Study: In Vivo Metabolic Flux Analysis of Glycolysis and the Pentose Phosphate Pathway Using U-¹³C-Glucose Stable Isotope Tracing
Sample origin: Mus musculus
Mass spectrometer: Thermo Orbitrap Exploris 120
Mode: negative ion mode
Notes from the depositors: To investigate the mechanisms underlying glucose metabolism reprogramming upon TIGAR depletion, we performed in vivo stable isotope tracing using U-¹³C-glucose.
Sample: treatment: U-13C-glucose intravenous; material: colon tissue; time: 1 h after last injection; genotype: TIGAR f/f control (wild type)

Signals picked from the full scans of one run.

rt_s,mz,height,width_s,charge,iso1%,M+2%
233,277.0588,1.8e7,1,1,7,4
233,283.1136,8.5e6,1,1,9,-
233,208.9850,4.4e6,1,-,-,-
233,91.0505,3.2e6,2,-,-,-
233,130.0622,1.1e7,1,1,4,-
233,241.0918,5.7e6,1,-,-,-
233,235.0370,3.4e6,1,-,-,-
233,112.0517,2.0e6,2,-,-,-
233,141.0170,9.2e7,1,1,7,-
233,212.0653,7.8e6,1,1,7,-
233,170.0434,5.7e6,1,1,14,-
233,206.0104,4.4e6,2,1,5,-
233,580.0590,3.9e6,1,1,21,-
233,416.0527,3.6e6,1,1,23,-
233,498.0558,3.2e6,1,1,21,-
233,334.0497,3.1e6,1,1,19,-
233,376.0714,2.7e6,2,-,-,-
233,370.0166,2.0e6,1,-,-,-
234,540.0777,4.2e6,2,1,15,-
234,704.0837,3.9e6,1,1,19,-
234,622.0806,3.8e6,1,1,21,-
234,458.0745,3.7e6,2,-,-,-
234,662.0620,3.2e6,1,-,-,-
234,744.0650,2.4e6,1,-,-,-
234,786.0869,2.4e6,1,1,22,-
234,452.0198,2.0e6,2,-,-,-
234,534.0228,1.7e6,1,-,-,-
234,616.0256,1.7e6,2,-,-,-
234,70.3376,1.7e6,1,-,-,-
235,1043.0500,5.0e6,4,1,27,8
235,305.0231,2.0e8,5,1,9,1
235,387.0260,1.8e8,4,1,13,-
235,551.0323,1.6e8,4,-,-,-
235,223.0200,9.4e7,5,1,7,2
235,470.0325,1.8e7,4,1,23,3
235,141.0169,3.0e8,3,1,4,-
235,633.0352,1.3e8,4,1,19,4
235,715.0383,1.0e8,4,1,20,5
235,879.0443,2.3e7,4,1,25,9
235,961.0472,1.4e7,4,1,30,8
235,202.0788,7.5e6,4,1,16,-
235,70.3376,6.3e6,2,-,-,-
235,79.4492,5.2e6,4,-,-,-
235,201.0710,2.4e6,4,-,-,-
235,88.5607,2.0e6,4,-,-,-
235,797.0414,4.1e7,4,1,22,6
235,1002.0486,2.6e6,3,1,29,-
236,469.0291,1.4e8,4,-,-,-
236,552.0357,2.5e7,4,1,26,-
236,203.0866,4.7e6,4,-,-,-
236,389.0304,4.0e6,5,1,13,-
237,141.0169,2.7e8,3,1,4,1
237,985.0082,2.3e6,7,1,32,-
237,528.0662,1.7e6,5,-,-,-
237,610.0691,1.7e6,5,1,21,-
237,118.0510,5.7e6,6,1,6,-
237,446.0632,2.0e6,5,-,-,-
238,200.0540,4.3e6,4,-,-,-
238,903.0056,2.4e6,7,-,-,-
238,821.0027,2.1e6,7,1,30,-
239,738.9995,1.9e6,8,-,-,-
239,142.0203,5.5e6,2,-,-,-
240,141.0169,7.3e7,2,-,-,-
241,221.0307,1.8e6,2,1,8,12
246,116.9286,1.7e6,3,-,-,-
246,135.0299,4.6e6,6,1,5,-
247,141.0170,8.9e6,2,-,-,-
248,116.9286,2.1e6,11,-,-,-
249,141.0170,6.5e6,1,-,-,-
252,141.0169,4.8e6,1,-,-,-
253,321.0828,4.8e6,2,1,16,2
254,135.0299,6.9e6,2,1,5,-
254,175.0248,5.3e6,2,-,-,-
256,115.0037,3.8e6,2,-,-,-
256,135.0299,5.0e6,3,-,-,-
257,142.9986,2.0e6,4,1,7,-
257,74.0247,2.7e6,2,1,3,2
258,145.0619,6.1e6,1,-,-,-
259,71.0139,7.8e6,2,-,-,-
259,146.0652,1.9e6,5,-,-,-
259,175.0248,2.2e8,3,1,7,1
259,245.0432,9.4e6,2,1,7,1
259,145.0619,9.2e6,1,-,-,-
259,113.0245,1.6e6,2,1,6,-
259,115.0037,4.7e7,3,1,5,1
259,87.0087,6.8e6,3,1,4,-
259,359.0427,2.6e6,2,1,13,-
259,127.0513,2.2e6,3,-,-,-
259,202.0788,2.0e6,3,1,16,-
260,373.0388,5.0e6,2,1,16,3
261,313.1130,1.9e6,7,-,-,-
263,471.1831,2.5e6,2,1,40,25
263,146.0652,1.8e6,1,-,-,-
263,145.0619,8.5e6,3,-,-,-
263,141.0170,2.6e6,5,-,-,-
264,325.1141,3.2e6,3,1,21,7
264,195.0510,1.6e6,5,-,-,-
265,135.0299,6.5e6,4,1,5,-
265,242.0799,8.8e7,3,1,8,1
265,316.1167,2.8e7,3,1,11,2
265,573.2194,4.6e6,3,1,21,5
265,830.3223,3.8e6,3,1,30,11
267,131.0462,3.8e6,2,1,5,1
267,104.0353,4.6e6,1,1,7,-
267,258.0707,1.9e6,2,1,12,2
271,179.0561,5.1e6,1,-,-,-
271,87.0087,2.6e6,1,-,-,-
272,147.0299,4.3e6,1,-,-,-
272,116.9286,1.9e6,2,-,-,-
272,135.0299,4.9e6,5,-,-,-
273,99.0087,2.7e6,1,-,-,-
273,308.0987,1.4e7,2,-,-,-
273,104.0353,9.6e6,3,1,8,2
273,311.1088,6.5e6,2,-,-,-
273,309.1021,6.2e6,2,-,-,-
273,74.0248,3.5e6,4,1,4,-
273,314.1189,3.2e6,2,1,28,17
273,131.0462,3.1e6,2,-,-,-
273,145.0619,2.9e6,3,-,-,-
273,165.0404,2.2e6,3,1,8,-
273,313.1156,1.9e6,2,-,-,-
273,179.0561,2.9e8,2,1,7,1
273,239.0772,3.3e7,2,1,9,1
273,215.0328,1.3e7,3,1,6,39
273,310.1055,4.6e6,2,-,-,-
273,312.1122,3.2e6,2,-,-,-
273,99.0088,3.2e6,2,-,-,-
273,85.0295,2.8e6,3,1,6,-
273,71.0138,2.3e6,3,-,-,-
273,177.0405,2.2e6,2,-,-,-
273,89.0244,1.9e6,5,1,7,-
273,111.0088,1.9e6,3,1,7,-
273,75.0088,1.8e6,4,-,-,-
273,154.0622,1.7e6,2,1,11,-
273,83.0138,1.6e6,4,-,-,-
274,161.0456,3.2e7,2,1,7,1
274,87.0087,1.8e7,2,-,-,-
274,202.0788,3.7e6,2,1,15,-
274,101.0244,2.9e6,3,1,10,-
274,159.0299,2.5e6,2,1,8,-
274,203.0866,2.1e6,3,-,-,-
274,359.1194,2.0e6,2,1,19,-
274,125.0244,1.6e6,2,-,-,-
274,117.0193,3.1e6,2,1,5,-
274,141.0169,2.9e6,2,-,-,-
274,116.9286,2.3e6,2,-,-,-
274,274.1772,8.9e6,2,1,14,-
274,214.0486,7.5e6,2,1,6,-
274,191.0197,2.7e6,2,1,9,-
274,147.0299,7.4e6,3,-,-,-
274,165.0405,1.9e6,1,-,-,-
275,129.0194,6.7e6,2,1,6,-
275,141.0172,2.6e6,4,-,-,-
276,180.0599,2.3e6,2,-,-,-
276,116.0717,1.8e6,3,1,6,-
280,129.0194,2.7e6,4,-,-,-
281,239.0773,2.7e6,3,1,10,2
281,87.0087,2.2e6,2,-,-,-
283,116.9286,2.0e6,5,-,-,-
283,116.9286,2.2e6,1,-,-,-
283,194.9058,2.0e6,2,-,-,-
286,194.9058,2.7e6,2,-,-,-
286,134.8947,2.3e6,2,-,-,-
287,194.9058,3.8e6,2,-,-,-
287,594.0619,6.3e6,3,1,20,8
287,572.0799,5.1e7,2,1,21,7
287,191.0197,2.8e6,2,1,8,2
287,610.0358,1.9e6,3,1,21,6
288,116.9286,3.0e6,3,-,-,-
292,140.0118,1.9e6,3,-,-,-
292,467.0603,1.8e6,3,1,11,-
292,214.0486,6.9e7,3,1,6,1
292,451.0864,6.4e6,3,1,12,3
292,313.9739,5.7e6,2,1,2,3
292,116.9286,1.6e6,2,-,-,-
292,195.0510,1.9e6,9,1,7,2
292,306.0766,1.8e6,3,1,11,3
293,230.9969,2.2e6,3,1,8,4
294,116.9286,2.4e6,2,-,-,-
296,116.9286,2.9e6,1,-,-,-
298,116.9286,3.0e6,1,-,-,-
298,194.9059,3.0e6,7,-,-,-
299,116.9286,3.0e6,2,-,-,-
301,116.9286,3.0e6,2,-,-,-
302,194.9059,3.7e6,5,-,-,-
302,328.0585,2.6e6,3,1,14,5
303,635.1423,1.8e6,2,1,28,13
303,306.0765,6.4e7,3,1,13,4
303,272.0888,3.8e6,3,1,17,3
303,288.0660,1.7e6,3,1,14,6
303,406.0018,4.2e6,3,1,15,5
303,325.9909,2.8e6,3,1,9,4
303,664.1175,2.4e6,3,1,28,11
303,267.0722,2.0e6,4,1,14,9
303,675.1215,2.2e6,4,1,24,8
304,653.1395,1.8e7,3,1,27,7
305,346.0557,5.1e7,3,1,11,2
305,693.1187,1.4e7,2,1,26,7
305,614.1351,2.1e6,2,1,27,14
305,445.9810,1.0e7,3,1,17,3
